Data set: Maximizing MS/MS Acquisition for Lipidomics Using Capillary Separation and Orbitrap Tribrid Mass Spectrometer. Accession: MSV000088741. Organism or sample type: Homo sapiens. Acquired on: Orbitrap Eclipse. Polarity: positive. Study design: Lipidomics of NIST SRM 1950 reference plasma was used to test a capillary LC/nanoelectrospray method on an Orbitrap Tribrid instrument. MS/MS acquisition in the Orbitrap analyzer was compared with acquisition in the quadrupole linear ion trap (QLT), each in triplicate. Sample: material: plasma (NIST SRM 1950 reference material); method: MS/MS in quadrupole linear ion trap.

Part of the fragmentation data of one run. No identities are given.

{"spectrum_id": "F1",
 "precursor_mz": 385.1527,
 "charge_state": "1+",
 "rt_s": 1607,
 "mz": [72.8780, 149.0900, 167.0701, 223.0571, 224.9570, 225.9810, 227.0270, 239.1970, 241.0130, 300.9840],
 "y": [19, 23, 24, 53, 72, 26, 100, 31, 63, 37]}

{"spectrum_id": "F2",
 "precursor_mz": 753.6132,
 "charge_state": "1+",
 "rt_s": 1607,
 "mz": [86.0790, 87.0940, 125.0520, 184.0580, 185.0650, 186.0480, 570.5530],
 "y": [4, 2, 2, 100, 30, 11, 8]}

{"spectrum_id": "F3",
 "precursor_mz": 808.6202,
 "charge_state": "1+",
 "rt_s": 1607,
 "mz": [125.0451, 146.9751, 147.9660, 184.0300, 185.0271, 603.6000, 604.6240, 625.5780, 626.6060, 750.6030],
 "y": [3, 23, 1, 100, 2, 2, 15, 5, 41, 16]}

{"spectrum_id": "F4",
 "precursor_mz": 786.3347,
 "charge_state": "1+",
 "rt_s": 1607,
 "mz": [86.9160, 87.9590, 88.9400, 104.8600, 183.9340, 185.8820, 507.4900, 525.3521, 526.4050, 605.6191],
 "y": [42, 19, 3, 5, 100, 81, 1, 3, 3, 2]}

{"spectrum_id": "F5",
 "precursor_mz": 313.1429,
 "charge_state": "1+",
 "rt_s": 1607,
 "mz": [54.9370, 71.0910, 81.0340, 90.9960, 91.9950, 121.1190, 139.0811, 149.0970, 203.0160, 225.9680],
 "y": [44, 42, 47, 67, 49, 47, 100, 63, 78, 33]}

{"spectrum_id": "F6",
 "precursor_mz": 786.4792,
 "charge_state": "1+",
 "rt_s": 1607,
 "mz": [86.9890, 88.0380, 88.9350, 97.8700, 107.0360, 128.0630, 502.4040, 506.4000, 524.3970, 603.5991],
 "y": [45, 54, 100, 14, 15, 20, 22, 22, 44, 13]}

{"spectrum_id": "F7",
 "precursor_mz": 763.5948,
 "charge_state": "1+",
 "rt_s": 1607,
 "mz": [86.0680, 125.0300, 183.7750, 184.1230, 185.0760, 186.0410, 187.0890, 286.2310],
 "y": [5, 3, 3, 100, 44, 31, 4, 1]}

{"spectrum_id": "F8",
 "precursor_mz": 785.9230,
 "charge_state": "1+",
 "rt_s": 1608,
 "mz": [86.9990, 87.9410, 89.8970, 100.0900, 127.8710, 182.9660, 185.9070, 524.4280, 525.4000, 604.5740],
 "y": [100, 70, 18, 36, 27, 79, 26, 19, 30, 18]}

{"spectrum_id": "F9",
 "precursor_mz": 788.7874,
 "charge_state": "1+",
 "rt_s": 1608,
 "mz": [98.0490, 125.9300, 183.9540, 184.9480, 186.1510, 525.4490, 526.4510],
 "y": [1, 1, 36, 100, 11, 1, 1]}

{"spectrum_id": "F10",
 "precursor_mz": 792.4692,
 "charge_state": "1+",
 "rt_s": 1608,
 "mz": [87.0500, 125.0011, 184.1151, 185.0170, 186.1000, 189.1201, 610.6170, 652.6641, 653.0440, 734.4891],
 "y": [2, 3, 100, 17, 7, 3, 3, 11, 2, 2]}

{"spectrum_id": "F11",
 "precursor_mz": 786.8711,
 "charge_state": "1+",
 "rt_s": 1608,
 "mz": [87.0690, 88.0300, 88.9820, 99.8980, 107.1360, 126.1610, 128.1260, 502.3450, 506.4430, 524.4220],
 "y": [46, 55, 100, 61, 11, 12, 23, 20, 21, 37]}

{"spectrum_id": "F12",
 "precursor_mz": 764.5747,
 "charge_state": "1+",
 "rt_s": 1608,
 "mz": [85.0350, 86.0851, 103.0750, 162.8910, 184.0150, 185.0200, 185.9720, 387.3270, 552.4111, 624.5820],
 "y": [12, 11, 59, 41, 100, 11, 16, 9, 8, 12]}
